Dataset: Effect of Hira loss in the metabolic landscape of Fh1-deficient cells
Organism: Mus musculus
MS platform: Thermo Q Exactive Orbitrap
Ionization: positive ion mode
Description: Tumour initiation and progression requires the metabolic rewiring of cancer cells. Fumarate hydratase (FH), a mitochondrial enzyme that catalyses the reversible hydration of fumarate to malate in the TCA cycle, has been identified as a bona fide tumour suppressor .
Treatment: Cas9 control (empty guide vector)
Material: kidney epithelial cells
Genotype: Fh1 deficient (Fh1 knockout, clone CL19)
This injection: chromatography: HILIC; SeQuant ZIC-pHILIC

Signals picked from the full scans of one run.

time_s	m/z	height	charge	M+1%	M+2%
546	132.067	5.8e6	-	-	-
547	90.055	8.6e7	1	3	-
547	343.164	2.2e7	1	12	4
547	133.074	1.8e7	-	-	-
547	263.146	6.9e6	-	-	-
548	132.077	1.5e9	1	4	-
548	389.179	3.1e7	1	13	-
548	114.066	5.2e6	-	-	-
549	120.065	5.0e6	-	-	-
551	124.999	4.1e6	-	-	-
552	258.110	2.0e9	1	9	1
552	262.103	2.3e7	2	18	-
552	261.604	6.8e6	-	-	-
552	104.107	6.3e6	1	5	-
552	283.110	5.5e6	-	-	-
554	515.213	4.1e7	1	16	4
554	90.055	2.8e7	-	-	-
554	284.106	1.9e7	-	-	-
555	362.083	2.5e7	1	9	-
555	258.099	1.3e7	-	-	-
555	258.124	1.2e7	-	-	-
555	361.087	6.5e6	-	-	-
555	537.195	6.2e6	1	21	-
555	184.073	3.9e6	-	-	-
556	124.999	4.5e6	-	-	-
556	258.092	4.5e6	-	-	-
557	336.087	3.4e6	-	-	-
558	469.197	1.7e7	1	19	5
558	129.066	1.6e7	1	8	-
558	280.092	1.1e7	1	11	-
558	491.179	4.1e6	1	20	-
558	79.021	2.9e6	-	-	-
559	129.066	1.9e7	1	7	-
565	110.027	1.5e7	1	2	4
566	104.070	1.0e7	1	6	-
566	321.114	3.1e6	1	11	9
568	156.077	8.6e7	-	-	-
568	367.164	9.1e6	1	13	5
568	110.071	6.1e6	1	6	-
568	143.081	3.8e6	1	8	-
569	83.060	4.5e6	-	-	-
573	104.070	1.1e7	-	-	-
573	110.071	5.5e6	-	-	-
573	157.080	5.3e6	1	14	-
573	95.060	5.1e6	-	-	-
573	315.158	4.4e6	-	-	-
573	125.071	2.8e6	1	8	-
573	349.117	2.5e6	-	-	-
574	212.105	3.3e6	-	-	-
577	112.087	8.0e6	1	6	-
577	124.087	5.5e6	-	-	-
577	212.084	3.3e6	-	-	-
580	130.044	3.1e6	-	-	-
583	147.069	5.6e6	-	-	-
584	131.053	4.0e7	1	12	1
584	147.070	9.3e6	-	-	-
584	147.081	6.6e6	-	-	-
585	169.058	8.4e6	1	4	-
586	147.076	1.3e9	1	0	1
586	130.050	8.0e8	1	0	1
586	171.076	4.7e7	1	8	-
586	131.053	4.2e7	1	2	1
586	84.044	3.4e7	1	4	-
586	101.071	2.5e7	1	4	-
586	148.073	1.0e7	1	4	-
586	102.055	3.2e6	-	-	-
587	148.080	7.4e7	1	2	1
587	358.164	4.3e7	1	14	-
588	131.047	2.6e6	-	-	-
589	130.056	4.3e6	-	-	-
591	133.061	2.4e6	-	-	-
593	90.055	2.9e7	1	6	-
595	90.055	5.5e7	1	3	1
595	301.142	6.1e6	1	11	-
595	86.060	3.5e6	-	-	-
596	104.070	2.9e7	1	4	-
596	170.058	5.7e6	1	5	-
596	95.060	5.0e6	-	-	-
596	87.044	3.3e6	-	-	-
598	90.055	4.1e7	1	4	1
598	315.158	5.0e6	1	16	-
598	79.021	3.0e6	-	-	-
600	84.044	3.6e6	-	-	-
603	101.071	1.5e7	-	-	-
605	118.086	2.8e6	1	8	-
606	110.071	4.0e6	1	8	-
606	79.021	2.7e6	-	-	-
607	83.060	5.7e6	-	-	-
607	367.164	5.6e6	1	15	5
607	656.251	2.9e6	1	23	14
608	124.087	5.0e6	-	-	-
610	423.182	3.2e7	1	17	9
610	445.164	7.6e6	1	17	7
610	270.148	2.7e6	-	-	-
610	213.094	2.6e6	-	-	-
611	76.039	1.5e7	1	2	-
613	212.095	6.5e8	1	7	4
613	234.077	1.4e7	1	9	4
613	146.165	4.6e6	1	9	-
614	106.050	4.1e7	1	3	-
